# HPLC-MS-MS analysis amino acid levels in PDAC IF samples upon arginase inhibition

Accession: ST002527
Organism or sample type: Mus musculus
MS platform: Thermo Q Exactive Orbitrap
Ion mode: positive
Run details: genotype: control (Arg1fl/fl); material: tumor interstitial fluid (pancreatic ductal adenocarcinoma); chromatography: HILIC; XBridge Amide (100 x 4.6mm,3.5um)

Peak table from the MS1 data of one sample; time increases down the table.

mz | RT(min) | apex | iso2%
74.094 | 0.17 | 5.0e4 | -
185.165 | 0.17 | 4.6e4 | -
141.138 | 0.20 | 1.0e5 | -
83.058 | 0.23 | 7.7e4 | -
167.154 | 0.23 | 5.1e4 | -
238.228 | 0.25 | 2.5e4 | -
123.055 | 0.33 | 4.2e5 | -
210.196 | 0.33 | 2.8e4 | -
157.133 | 0.35 | 2.7e4 | -
83.052 | 0.38 | 2.6e4 | -
137.948 | 0.41 | 3.3e4 | -
138.906 | 0.41 | 3.2e4 | -
139.123 | 0.43 | 1.0e5 | -
123.055 | 0.92 | 4.2e5 | -
185.184 | 1.03 | 2.8e4 | -
146.019 | 1.10 | 2.0e5 | -
121.974 | 1.10 | 6.2e4 | -
212.839 | 1.10 | 2.9e4 | -
83.069 | 1.34 | 2.6e4 | -
81.988 | 1.65 | 1.5e5 | -
123.055 | 1.73 | 3.9e5 | -
123.055 | 2.19 | 3.8e5 | -
123.055 | 2.42 | 3.9e5 | -
83.051 | 2.76 | 2.4e4 | -
83.058 | 2.89 | 7.5e4 | -
491.291 | 3.18 | 3.8e4 | -
234.185 | 3.20 | 1.4e5 | -
492.323 | 3.25 | 2.3e5 | 6
433.781 | 3.28 | 3.0e4 | -
440.267 | 3.28 | 2.6e4 | -
483.980 | 3.30 | 4.4e4 | -
81.047 | 3.30 | 3.1e4 | -
483.646 | 3.30 | 2.8e4 | -
462.146 | 3.40 | 3.0e5 | -
429.372 | 3.40 | 2.6e5 | -
431.382 | 3.40 | 2.2e5 | -
480.156 | 3.40 | 2.1e5 | -
463.130 | 3.40 | 1.3e5 | -
371.101 | 3.40 | 1.1e5 | -
444.298 | 3.40 | 9.6e4 | -
361.273 | 3.40 | 5.6e4 | -
482.154 | 3.40 | 5.5e4 | -
445.119 | 3.40 | 5.0e4 | -
490.344 | 3.40 | 5.0e4 | -
443.305 | 3.40 | 4.9e4 | -
223.063 | 3.40 | 4.4e4 | -
354.100 | 3.40 | 3.7e4 | -
387.136 | 3.40 | 3.0e4 | -
470.244 | 3.40 | 2.5e4 | -
421.284 | 3.43 | 5.2e5 | -
463.331 | 3.43 | 4.1e5 | -
488.324 | 3.43 | 1.3e5 | -
436.281 | 3.43 | 5.3e4 | -
297.082 | 3.43 | 4.5e4 | -
486.451 | 3.43 | 4.3e4 | -
383.226 | 3.43 | 3.5e4 | -
389.095 | 3.43 | 2.7e4 | -
366.373 | 3.45 | 2.2e5 | -
474.378 | 3.45 | 5.4e4 | -
181.158 | 3.47 | 6.0e5 | -
245.175 | 3.47 | 5.7e5 | -
272.222 | 3.47 | 5.3e5 | -
211.169 | 3.47 | 5.3e5 | -
254.211 | 3.47 | 5.1e5 | -
227.164 | 3.47 | 5.1e5 | -
193.159 | 3.47 | 4.3e5 | -
416.267 | 3.47 | 3.0e5 | -
229.180 | 3.47 | 2.8e5 | -
149.132 | 3.47 | 2.8e5 | -
199.193 | 3.47 | 2.6e5 | -
263.128 | 3.47 | 2.6e5 | -
355.368 | 3.47 | 2.5e5 | -
81.070 | 3.47 | 2.4e5 | -
95.085 | 3.47 | 2.0e5 | -
175.148 | 3.47 | 1.9e5 | -
131.085 | 3.47 | 1.8e5 | -
170.154 | 3.47 | 1.8e5 | -
128.107 | 3.47 | 1.8e5 | -
365.222 | 3.47 | 1.8e5 | -
237.185 | 3.47 | 1.8e5 | -
192.151 | 3.47 | 1.5e5 | -
147.117 | 3.47 | 1.5e5 | -
172.115 | 3.47 | 1.5e5 | -
455.253 | 3.47 | 1.4e5 | -
200.164 | 3.47 | 1.3e5 | -
133.101 | 3.47 | 1.2e5 | -
238.216 | 3.47 | 1.1e5 | -
227.212 | 3.47 | 1.1e5 | -
109.101 | 3.47 | 1.0e5 | -
121.101 | 3.47 | 1.0e5 | -
340.321 | 3.47 | 9.5e4 | -
135.117 | 3.47 | 8.9e4 | -
123.117 | 3.47 | 8.8e4 | -
126.091 | 3.47 | 8.2e4 | -
142.123 | 3.47 | 7.8e4 | -
285.217 | 3.47 | 7.2e4 | -
219.174 | 3.47 | 7.0e4 | -
111.080 | 3.47 | 6.7e4 | -
216.159 | 3.47 | 6.3e4 | -
331.155 | 3.47 | 5.4e4 | -
